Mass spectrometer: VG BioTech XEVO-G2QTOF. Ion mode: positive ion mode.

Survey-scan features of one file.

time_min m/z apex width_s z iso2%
0.74 225.988 6.9e3 4 1 11
0.74 151.035 1.5e4 4 - -
0.74 268.949 4.0e3 4 - -
0.74 201.975 8.4e3 4 - -
0.74 224.991 6.4e3 4 - -
0.74 132.998 6.5e3 4 1 20
0.74 129.021 4.0e3 4 - -
0.74 382.929 3.9e3 4 - -
0.74 640.886 3.4e3 2 - -
0.75 200.974 2.9e4 4 - -
0.75 384.928 3.6e3 3 1 -
0.75 638.886 2.7e3 2 - -
0.75 270.947 2.0e3 4 - -
0.75 110.009 5.5e4 4 1 17
0.75 128.019 2.1e4 4 - -
0.75 182.963 1.2e4 4 - -
0.75 202.972 9.3e3 4 - -
0.75 86.993 4.7e3 4 - -
0.75 130.017 3.6e3 4 - -
0.75 223.990 2.2e4 4 - -
0.75 184.961 3.5e3 4 - -
0.75 383.931 2.6e3 4 - -
0.75 153.033 2.4e3 4 1 -
0.75 114.988 6.0e3 4 - -
0.75 183.964 3.4e3 3 - -
0.75 156.014 2.9e3 4 - -
0.75 218.984 2.8e3 3 - -
0.75 152.037 2.8e3 4 - -
0.75 105.003 2.8e3 4 - -
0.75 639.889 2.2e3 3 - -
0.75 641.887 1.9e3 3 - -
0.79 320.867 1.6e4 1 1 39
0.79 236.906 3.9e3 1 1 23
0.80 488.791 3.1e3 1 - -
0.80 404.829 1.9e3 1 1 62
0.82 458.772 1.3e4 2 1 49
0.82 206.887 3.5e4 3 1 23
0.82 122.925 2.4e4 3 1 14
0.82 542.734 1.5e4 2 1 52
0.82 292.847 1.2e4 2 1 11
